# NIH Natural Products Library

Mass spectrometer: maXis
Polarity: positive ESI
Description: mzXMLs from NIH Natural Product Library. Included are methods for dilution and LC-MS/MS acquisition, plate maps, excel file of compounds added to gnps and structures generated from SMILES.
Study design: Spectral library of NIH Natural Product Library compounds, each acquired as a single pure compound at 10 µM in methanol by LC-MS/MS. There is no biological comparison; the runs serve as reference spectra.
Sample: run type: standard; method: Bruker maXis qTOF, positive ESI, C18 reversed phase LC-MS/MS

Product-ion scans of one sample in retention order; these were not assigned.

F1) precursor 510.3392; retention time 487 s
strong (>30%): 122.094 128.143 129.991 172.142 173.075 184.910 201.867 214.894 228.068 243.941 270.306 303.863 320.214 342.264 357.139 371.162 389.814 397.288 414.278 434.225 442.237 445.714 447.308 468.232 468.831 471.316 493.186 496.790 507.351 507.786 508.338

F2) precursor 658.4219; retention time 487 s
strong (>30%): 228.140 246.154 274.143 374.153 486.283 546.307 598.400 658.429
medium (5-30%): 109.875 118.073 124.122 127.937 145.060 150.128 162.126 164.923 190.159 219.081 219.138 243.876 251.083 257.136 265.140 275.155 283.259 292.157 310.154 313.306 318.990 320.868 369.200 415.653 500.800 600.434 620.379 621.377

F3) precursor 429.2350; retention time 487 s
strong (>30%): 95.085 97.105 108.082 123.115 129.991 155.036 186.883 304.908 309.282 311.294 312.308 371.165 391.278 411.173 426.245 426.299 426.414 427.290 427.339
medium (5-30%): 158.968 175.050 178.078 227.044 357.128 359.166 386.188 391.655 392.873 426.167

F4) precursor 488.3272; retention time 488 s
strong (>30%): 112.116 123.091 167.070 172.110 188.071 216.845 244.159 268.842 271.050 305.127 318.031 330.821 333.146 335.883 370.230 377.252 422.322 470.345 484.552 485.355 485.381 486.275 486.349 486.433 488.331
medium (5-30%): 129.986 158.956

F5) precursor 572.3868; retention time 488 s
strong (>30%): 248.131 400.252 460.264 512.376 572.394
medium (5-30%): 128.953 140.146 146.101 147.060 173.159 176.115 202.124 203.106 203.130 204.109 213.799 220.139 230.117 249.129 251.926 266.135 288.122 289.175 311.225 317.172 371.172 399.231 401.244 457.242 461.267 466.417 513.371 514.382 523.363 560.291 569.361

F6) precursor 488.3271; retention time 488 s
strong (>30%): 109.079 129.982 131.073 132.996 135.001 140.965 145.101 146.064 175.108 175.952 177.081 194.867 200.109 204.115 219.072 236.926 252.868 269.816 301.132 319.171 336.007 351.169 369.377 371.161 371.230 375.214 377.213 391.277 391.305 422.801 437.213 439.279 485.324 485.394 486.356 488.334

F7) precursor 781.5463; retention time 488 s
strong (>30%): 132.990 158.966 184.891 285.162 301.146 324.187 385.187 391.284 413.263 569.373
medium (5-30%): 142.937 189.016 190.014 199.091 226.966 243.950 252.883 256.292 279.157 287.077 302.149 315.732 329.245 367.356 379.932 392.298 393.312 404.818 414.268 426.053 442.288 622.837 672.357 686.744 777.570 781.555

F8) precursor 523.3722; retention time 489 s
strong (>30%): 184.888 187.842 217.080 268.301 270.277 321.883 349.184 385.189 455.291 459.385 481.302 521.291
medium (5-30%): 123.042 133.079 158.963 199.097 215.964 252.878 270.317 275.099 327.820 333.862 337.165 338.061 358.163 360.839 371.165 391.289 411.412 477.266 481.224 482.274 482.312 503.222

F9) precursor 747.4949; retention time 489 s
strong (>30%): 205.084 251.093 269.100 709.383 747.504
medium (5-30%): 133.093 168.976 177.092 187.077 224.103 227.143 233.080 253.103 387.221 391.285 464.237 502.762 575.337 576.873 626.861 636.395 653.318 654.349 687.474 687.526 688.479 693.349 709.286 710.400 711.365 744.497 744.557 745.466 745.487 745.498 745.554

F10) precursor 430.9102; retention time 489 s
strong (>30%): 109.102 250.907 309.272 311.294 429.325
medium (5-30%): 107.968 158.966 184.888 214.017 226.945 312.302 313.296 345.146 386.160 391.277 396.214 427.138 428.352

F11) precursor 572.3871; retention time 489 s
strong (>30%): 175.111 202.124 248.131 400.249 460.265 572.395
medium (5-30%): 96.033 118.069 121.061 146.060 147.114 149.133 155.976 159.124 160.110 174.093 174.134 176.118 202.991 203.124 220.133 230.116 248.093 266.139 267.139 288.123 289.145 348.139 385.137 401.248 461.269 512.376 513.318 513.378 529.176 570.585

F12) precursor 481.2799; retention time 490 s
strong (>30%): 481.283
medium (5-30%): 148.078 148.111 176.102 194.118 209.085 218.828 222.115 222.156 226.245 237.055 279.188 292.121 322.998 356.858 379.804 381.684 399.259 400.285 404.726 405.266 408.185 413.273 434.732 440.035 441.205 478.282 478.778 479.245 479.305
weak (<5%): 239.849 399.302 466.241 474.875

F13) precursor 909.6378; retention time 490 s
strong (>30%): 909.642
medium (5-30%): 107.968 135.008 136.920 206.179 226.948 248.156 252.881 265.966 284.275 290.178 299.070 303.219 326.974 355.063 355.093 359.873 373.077 414.283 415.223 450.226 482.277 572.402 590.824 688.822 742.617 802.247 804.063 899.754 907.590 907.820
weak (<5%): 225.052 283.266 288.925 300.918 612.671

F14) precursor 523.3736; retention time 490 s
strong (>30%): 481.289 523.381
medium (5-30%): 107.980 122.108 136.113 158.971 182.891 184.888 192.947 227.069 235.174 252.877 269.303 292.117 298.338 301.132 307.228 310.113 359.351 369.208 370.207 401.066 437.221 481.941 482.294 483.283 483.318 516.959 520.399 521.253 521.303 521.435

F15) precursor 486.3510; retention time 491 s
strong (>30%): 262.100 374.231 375.239 486.357
medium (5-30%): 109.025 115.052 153.982 157.956 171.980 175.005 185.885 200.864 213.005 222.088 226.957 262.030 263.104 269.065 272.024 273.945 301.350 324.266 337.220 376.237 377.999 383.303 419.167 433.256 439.313 442.230 454.277 483.284 484.500 484.754

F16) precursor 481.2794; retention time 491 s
strong (>30%): 96.082 176.120 212.146 222.115 481.283
medium (5-30%): 102.979 121.983 134.999 148.109 176.104 176.109 177.107 184.894 194.117 199.091 204.090 213.002 224.067 236.057 265.148 292.696 301.145 313.162 342.271 348.173 361.675 371.161 395.399 411.275 417.107 478.208 478.813 479.236

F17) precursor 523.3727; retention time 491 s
strong (>30%): 143.014 151.047 174.958 184.889 186.981 217.103 223.088 228.965 248.991 252.878 265.930 269.035 279.164 283.250 320.863 343.067 365.763 370.200 381.322 394.343 409.263 475.687 481.284 482.284 483.289 483.349 484.290 485.351 502.312 507.271 510.674 514.861 521.292 521.480
medium (5-30%): 369.220 481.107

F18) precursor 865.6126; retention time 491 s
strong (>30%): 865.619
medium (5-30%): 118.101 158.959 185.896 216.898 226.947 244.159 252.879 254.930 260.917 269.862 314.167 320.869 336.862 337.940 386.853 389.202 390.790 434.060 443.197 456.855 460.893 491.134 505.050 535.481 608.732 722.327 745.506 745.946 757.629 765.781 781.558 847.128 861.596 863.576 863.678

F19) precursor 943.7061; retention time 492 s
strong (>30%): 362.922 831.596 943.719
medium (5-30%): 158.965 184.888 203.099 215.064 217.109 270.978 326.312 327.337 327.780 366.959 386.184 397.265 430.270 442.280 459.211 471.321 471.823 477.209 481.246 486.351 493.138 518.023 538.396 560.122 599.871 719.473 749.015 796.862 832.323 832.373 832.606 876.864 941.607

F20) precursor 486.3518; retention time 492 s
strong (>30%): 96.858 116.053 128.951 129.986 142.945 158.963 193.088 244.093 329.906 368.157 374.230 374.297 375.233 376.240 385.219
medium (5-30%): 95.990 162.083 195.944 262.112 322.154 347.219 351.285 416.270 450.188 472.108 479.523 481.521 482.194 483.362

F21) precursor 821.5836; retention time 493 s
strong (>30%): 133.084 152.079 155.058 158.971 163.940 168.038 181.044 184.891 200.957 216.918 226.958 243.942 263.049 265.972 269.996 274.053 278.138 311.312 340.804 342.809 342.872 375.835 413.267 465.248 501.005 625.576 634.755 653.968 664.766 666.394 671.103 718.597 781.430 787.305 817.555 819.457

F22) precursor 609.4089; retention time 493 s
strong (>30%): 129.991 609.417
medium (5-30%): 150.129 158.971 184.891 191.887 204.135 216.933 239.100 243.957 246.250 252.881 255.232 268.967 269.862 282.274 284.191 321.219 335.829 337.856 339.108 356.053 369.193 370.242 378.676 386.176 393.233 397.142 408.872 409.875 416.217 448.319 584.407 606.380 607.401 607.520

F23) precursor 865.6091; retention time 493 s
strong (>30%): 128.146 137.055 164.951 175.120 207.992 209.995 226.947 253.917 270.127 282.945 284.859 309.272 317.166 321.862 324.918 326.956 331.241 350.282 351.080 357.155 388.836 389.186 395.343 418.987 440.160 471.129 477.720 509.236 536.812 614.101 633.371 707.045 821.574 856.450 862.596 863.607

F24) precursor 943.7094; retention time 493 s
strong (>30%): 943.719
medium (5-30%): 148.941 226.954 235.104 236.103 237.988 239.744 291.988 333.954 346.241 371.180 371.929 381.291 396.928 412.826 440.152 456.838 491.341 534.339 535.296 537.421 545.261 571.255 607.351 608.319 616.085 701.449 719.448 755.959 812.018 831.594 831.606 832.602 833.593 892.967 941.504

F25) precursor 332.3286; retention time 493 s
strong (>30%): 240.273 241.269 254.749 301.156 332.327
medium (5-30%): 273.191 300.138 309.086

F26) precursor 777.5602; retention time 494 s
strong (>30%): 777.569
medium (5-30%): 226.950 371.171
weak (<5%): 121.103 133.106 158.965 176.070 217.106 219.066 224.148 233.006 233.924 237.297 242.925 243.963 251.133 252.884 304.989 310.835 370.218 372.162 389.276 397.355 413.299 421.153 426.126 495.288 521.293 567.360 620.925 674.469 694.495 695.460 702.448 713.372 775.445

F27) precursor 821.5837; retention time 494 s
strong (>30%): 821.593
medium (5-30%): 113.134 122.093 158.961 158.978 206.119 216.927 226.952 260.913 265.995 309.976 311.923 363.809 370.958 371.195 376.919 386.336 387.119 394.892 417.745 421.843 422.915 477.321 481.198 503.811 523.090 552.975 566.754 635.421 686.736 812.760 813.123 817.556 818.539 818.611 819.042

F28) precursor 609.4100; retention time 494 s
strong (>30%): 122.095 122.130 188.185 192.999 200.946 203.956 217.126 226.959 227.113 240.960 255.232 280.222 283.262 283.296 284.265 320.869 322.161 352.035 367.275 390.313 411.157 414.286 440.343 441.234 449.246 523.367 565.333 576.862 606.371 606.421 606.451 607.332 607.426 607.463
medium (5-30%): 132.025 256.226

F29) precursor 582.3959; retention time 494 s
strong (>30%): 582.402
medium (5-30%): 115.124 128.951 155.959 158.972 174.029 223.891 226.952 231.066 242.181 243.031 243.938 255.242 284.181 298.224 338.049 342.761 356.226 378.850 414.278 451.092 486.337 495.301 496.453 497.838 524.233 537.850 541.447 574.437 578.858 579.504 580.003

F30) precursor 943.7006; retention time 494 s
strong (>30%): 171.138 197.969 198.911 217.105 221.752 226.953 243.952 250.777 265.965 341.266 343.185 346.007 362.955 401.931 505.805 589.334 608.338 609.821 701.497 720.471 723.401 831.556 831.598 832.582 911.198
medium (5-30%): 184.874 185.885 207.029 227.954 235.125 502.837 524.944 702.445 719.458 779.555 832.603

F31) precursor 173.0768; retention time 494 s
strong (>30%): 115.051 127.055 128.048 131.087 132.084 145.077 146.091 155.063 158.099 159.088 160.099 170.098
medium (5-30%): 160.170

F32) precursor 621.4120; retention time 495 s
strong (>30%): 184.891 311.294 340.357 619.373 619.436 621.419
medium (5-30%): 95.087 107.964 139.153 168.934 181.950 184.918 197.077 198.959 199.094 202.082 207.204 285.811 301.996 337.358 338.163 371.007 371.153 387.158 407.151 527.423 542.323 545.563 576.877 581.422 599.544 610.239 614.480 618.393 618.448 619.519

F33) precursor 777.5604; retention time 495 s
strong (>30%): 777.570
medium (5-30%): 123.038 166.982 200.957 203.050 207.892 255.232 265.965 267.096 348.782 357.008 372.047 437.221 440.172 441.294 442.145 468.120 524.361 587.577 679.394 757.333 775.654 775.798 776.031
weak (<5%): 208.119 277.116 313.983 332.913 375.838 439.146 617.399 635.918 645.353 663.238 775.427 775.541

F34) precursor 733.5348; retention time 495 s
strong (>30%): 733.543
medium (5-30%): 155.085 225.885 371.169 698.508
weak (<5%): 129.984 184.891 186.882 195.042 197.980 217.784 226.957 242.926 243.935 287.945 329.234 353.197 354.789 386.192 394.196 400.456 410.266 456.863 473.765 488.336 512.903 590.315 602.310 619.364 702.965 717.013 729.528 730.980 731.265 731.558 732.019

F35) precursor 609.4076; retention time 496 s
strong (>30%): 606.397 607.406 609.413
medium (5-30%): 120.028 123.045 140.120 164.923 184.888 189.824 218.128 221.089 239.091 245.117 252.884 268.856 273.105 282.273 283.263 283.305 284.101 310.337 311.158 311.281 320.862 333.967 337.181 371.160 378.842 398.285 434.283 434.358 554.371 558.389 563.305 588.924 607.004

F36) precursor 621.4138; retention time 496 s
strong (>30%): 311.292 619.443 621.417
medium (5-30%): 160.012 163.105 179.894 184.886 197.975 211.063 215.934 217.106 218.069 226.951 233.155 240.964 242.953 295.245 310.330 312.708 340.366 356.369 367.279 376.892 391.321 400.269 454.234 473.306 483.917 492.329 542.842 543.362 555.364 603.361 613.570 618.619 619.402

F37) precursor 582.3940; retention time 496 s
strong (>30%): 582.402
medium (5-30%): 171.070 175.957 184.882 225.108 226.947 231.193 237.960 242.947 243.078 244.090 249.097 249.160 249.184 255.232 277.146 279.151 282.275 283.264 284.262 308.890 311.302 346.782 389.834 449.227 450.238 499.220 501.379 505.300 529.377 543.376 563.173 574.628 575.538 579.485 580.597

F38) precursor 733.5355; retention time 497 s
strong (>30%): 733.544
medium (5-30%): 158.866 158.966 184.892 197.979 226.956 226.985 272.054 273.142 275.965 306.911 317.286 329.249 343.137 374.347 394.407 397.301 439.764 508.347 574.443 650.471 664.926 674.403 674.811 674.946 721.701 730.470
weak (<5%): 152.042 254.209 356.411 476.330 496.379 537.408 540.976 575.497 729.540

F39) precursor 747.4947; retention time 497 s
strong (>30%): 183.953 200.864 205.087 233.082 251.087 413.264 515.333 685.471 687.478 709.382 744.546 745.469 745.544 747.493
medium (5-30%): 133.976 147.118 183.133 185.078 187.072 206.080 216.933 228.911 265.171 269.092 302.150 351.129 414.273 460.308 516.364 574.362 661.748 711.456 743.566 744.039 744.509 745.082

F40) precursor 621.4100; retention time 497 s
strong (>30%): 95.082 115.078 120.994 129.986 137.130 184.886 186.798 216.919 217.097 240.908 250.141 281.127 310.327 311.344 330.254 340.364 349.832 411.255 510.326 536.287 551.348 554.896 583.893 585.380 605.231 612.337 617.448 617.865 618.410 618.617 618.652 618.746 619.301 619.407 619.453 619.836
